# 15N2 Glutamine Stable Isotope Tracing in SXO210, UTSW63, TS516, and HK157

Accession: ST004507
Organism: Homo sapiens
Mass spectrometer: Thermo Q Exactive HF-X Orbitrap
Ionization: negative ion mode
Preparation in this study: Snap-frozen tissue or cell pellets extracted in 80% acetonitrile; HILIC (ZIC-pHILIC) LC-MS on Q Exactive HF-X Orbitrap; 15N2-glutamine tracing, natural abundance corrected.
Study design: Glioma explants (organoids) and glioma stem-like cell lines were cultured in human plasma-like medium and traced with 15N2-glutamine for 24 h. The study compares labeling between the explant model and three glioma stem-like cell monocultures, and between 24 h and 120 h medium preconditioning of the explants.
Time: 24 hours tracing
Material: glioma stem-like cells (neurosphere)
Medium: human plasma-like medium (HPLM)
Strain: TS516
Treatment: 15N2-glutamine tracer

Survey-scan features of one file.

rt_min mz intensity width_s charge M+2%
6.17 270.975 8.0e4 7 - -
6.17 374.968 7.5e4 9 - -
6.17 292.965 7.4e4 8 - -
6.17 241.030 7.3e4 6 - -
6.17 277.024 7.1e4 5 - -
6.17 119.059 6.4e4 56 - -
6.17 288.986 6.0e4 6 - -
6.17 308.939 5.3e4 7 - -
6.17 269.248 4.4e4 19 - -
6.17 269.087 4.4e4 7 - -
6.17 131.071 4.3e4 13 - -
6.17 293.023 4.1e4 8 - -
6.17 357.015 4.0e4 7 - -
6.17 335.033 4.0e4 8 - -
6.19 230.047 2.0e5 8 - -
6.19 372.989 6.4e4 8 - -
6.19 117.055 5.8e4 27 - -
6.19 313.039 4.8e4 8 - -
6.19 269.004 4.0e4 8 - -
6.19 173.006 4.0e4 7 - -
6.21 168.949 5.9e4 27 - -
6.21 124.974 4.8e4 15 - -
6.21 111.009 4.1e4 82 - -
6.21 156.955 4.0e4 12 - -
6.23 286.973 1.2e5 23 - -
6.23 224.857 6.8e4 46 - -
6.23 482.870 5.1e4 22 - -
6.23 269.212 4.0e4 51 - -
6.25 110.036 6.9e5 19 1 -
6.25 158.989 2.3e5 88 - -
6.25 236.918 1.5e5 72 - -
6.25 302.890 1.2e5 18 - -
6.25 368.919 9.0e4 26 - -
6.25 141.021 8.8e4 9 - -
6.25 466.896 6.5e4 21 - -
6.27 172.958 7.5e5 16 - -
6.27 166.054 4.8e5 36 - -
6.27 141.019 1.1e5 11 - -
6.27 248.057 7.1e4 28 - -
6.27 196.983 7.1e4 22 - -
6.27 157.050 4.1e4 24 - -
6.27 450.922 4.0e4 32 - -
6.29 246.981 2.7e5 61 1 -
6.29 360.932 1.9e5 67 - -
6.29 141.047 1.8e5 29 - -
6.29 318.921 1.6e5 28 - -
6.29 141.013 1.0e5 41 - -
6.29 384.893 8.3e4 19 - -
6.29 368.976 6.8e4 19 - -
6.29 508.964 5.8e4 28 - -
6.29 146.046 5.7e4 11 - -
6.29 458.909 5.7e4 22 - -
6.29 498.901 5.4e4 23 - -
6.29 157.027 4.9e4 50 - -
6.29 564.930 4.6e4 17 - -
6.29 381.008 4.4e4 5 - -
6.29 342.882 4.1e4 27 - -
6.29 458.966 4.0e4 27 - -
6.31 302.947 1.9e5 34 - -
6.31 384.951 1.2e5 32 - -
6.31 238.994 1.0e5 35 - -
6.31 400.924 1.0e5 39 - -
6.31 173.056 7.6e4 31 - -
6.31 376.906 6.6e4 33 - -
6.31 400.867 6.3e4 20 - -
6.31 352.104 5.0e4 41 - -
6.31 540.912 4.8e4 48 - -
6.31 338.998 4.3e4 15 - -
6.33 110.036 7.0e5 14 - -
6.33 220.944 2.5e5 77 - -
6.33 220.887 1.2e5 27 - -
6.33 141.013 1.1e5 16 - -
6.33 334.895 6.4e4 53 - -
6.33 318.864 6.1e4 41 - -
6.33 466.953 5.9e4 21 - -
6.35 73.029 8.1e5 11 - -
6.35 201.025 7.6e5 40 - -
6.35 262.955 4.5e5 57 - -
6.35 344.958 2.6e5 68 1 -
6.35 410.987 7.3e4 23 - -
6.37 307.112 1.5e5 8 - -
6.37 442.935 1.0e5 27 - -
6.37 482.927 6.9e4 21 - -
6.37 229.134 4.3e4 7 - -
6.37 564.873 4.1e4 29 - -
6.39 278.929 1.7e5 55 - -
6.39 328.984 1.7e5 27 - -
6.39 174.992 1.7e5 68 - -
6.39 152.002 1.2e5 7 - -
6.39 524.938 6.8e4 28 - -
6.39 381.009 5.7e4 12 - -
6.41 198.038 1.7e5 8 - -
6.41 201.013 1.5e5 7 - -
6.41 426.961 1.4e5 30 - -
6.41 202.026 8.6e4 39 1 -
6.41 138.017 6.1e4 7 - -
6.41 416.898 5.9e4 39 - -
6.41 141.007 4.5e4 28 - -
6.41 365.031 4.4e4 29 - -
6.41 220.020 4.4e4 8 - -
6.43 140.985 2.0e5 12 - -
6.43 74.025 1.8e5 9 - -
6.43 442.992 5.7e4 12 - -
6.43 156.954 4.7e4 61 - -
6.45 263.012 1.1e5 54 - -
6.46 282.084 4.8e5 12 1 -
6.46 302.023 4.7e4 9 - -
6.46 119.059 4.1e4 6 - -
6.46 132.982 4.1e4 22 - -
6.48 172.014 1.2e5 9 - -
6.48 278.062 7.1e4 8 - -
6.48 317.997 6.8e4 9 - -
6.48 253.117 5.9e4 7 - -
6.48 267.075 5.8e4 6 - -
6.48 215.007 5.7e4 9 - -
6.48 125.025 4.6e4 31 - -
6.50 155.009 6.7e5 7 - -
6.50 111.020 6.1e5 7 - -
6.50 199.033 3.1e5 9 - -
6.50 251.101 2.2e5 7 - -
6.50 198.074 1.7e5 8 - -
6.50 256.067 1.2e5 7 - -
6.50 272.045 8.4e4 7 - -
6.50 154.048 8.2e4 8 - -
6.50 400.000 7.0e4 8 - -
6.50 364.087 6.9e4 12 - -
6.50 211.082 5.2e4 8 - -
6.50 415.974 5.2e4 10 - -
6.50 338.070 5.1e4 7 - -
6.50 214.048 4.8e4 8 - -
6.50 187.038 4.8e4 6 - -
6.50 236.051 4.6e4 8 - -
6.50 354.048 4.3e4 6 - -
6.50 360.065 3.9e4 7 - -
6.52 182.043 9.6e4 8 - -
6.54 217.083 7.3e4 8 - -
6.54 265.080 4.5e4 6 - -
6.54 209.010 4.1e4 29 - -
6.56 112.985 4.3e5 6 - -
6.58 142.975 4.9e5 12 - -
6.58 91.004 2.2e5 7 - -
6.58 202.987 2.1e5 10 - -
6.58 187.009 1.4e5 10 - -
6.58 150.017 9.6e4 8 - -
6.58 256.086 6.2e4 8 - -
6.58 209.004 4.1e4 16 - -
6.58 232.020 4.0e4 9 - -
6.60 105.019 3.1e5 9 - -
6.60 210.038 2.1e5 9 - -
6.60 213.013 1.5e5 8 - -
6.60 128.959 1.3e5 7 - -
6.60 248.939 7.2e4 9 - -
6.60 166.993 5.2e4 17 - -
6.60 188.971 5.1e4 5 - -
6.60 84.991 4.2e4 10 - -
6.60 119.037 3.9e4 8 - -
6.62 330.942 4.6e4 12 - -
6.64 305.079 9.9e4 8 - -
6.64 224.857 6.1e4 9 - -
6.64 396.984 5.3e4 9 - -
6.64 388.116 4.4e4 6 - -
6.66 172.958 7.8e5 8 - -
6.66 322.069 3.9e5 8 1 -
6.66 357.050 1.0e5 9 - -
6.66 523.035 5.5e4 7 - -
6.66 321.052 4.3e4 6 - -
6.66 395.080 4.1e4 8 - -
6.68 335.068 3.1e5 9 1 -
6.68 275.047 2.7e5 9 1 -
6.68 497.172 2.3e5 7 1 -
6.68 295.050 1.8e5 9 - -
6.68 338.043 1.5e5 8 - -
6.68 401.097 1.1e5 7 - -
6.68 513.146 1.1e5 7 - -
6.68 439.053 1.0e5 9 - -
6.68 203.023 9.8e4 9 - -
6.68 423.079 8.8e4 9 - -
6.68 417.071 7.2e4 8 - -
6.68 297.046 7.2e4 9 - -
6.68 257.057 6.8e4 10 - -
6.68 397.042 6.5e4 9 - -
6.68 79.957 5.4e4 7 - -
6.68 478.987 4.8e4 15 - -
6.68 119.059 4.3e4 7 - -
6.70 109.004 6.0e5 33 - -
6.70 341.076 1.7e5 9 - -
6.70 105.019 1.2e5 19 - -
6.70 311.024 7.2e4 8 - -
6.70 521.056 7.1e4 9 - -
6.70 381.068 5.9e4 6 - -
6.70 537.030 3.9e4 9 - -
6.74 126.019 4.7e4 24 - -
6.76 73.029 8.2e5 19 - -
6.76 223.020 2.4e5 27 - -
6.77 181.015 1.4e5 56 - -
6.77 299.006 1.1e5 22 - -
6.77 236.992 1.1e5 21 - -
6.77 365.031 6.1e4 21 - -
6.77 87.020 5.7e4 35 - -
6.77 224.854 5.7e4 13 - -
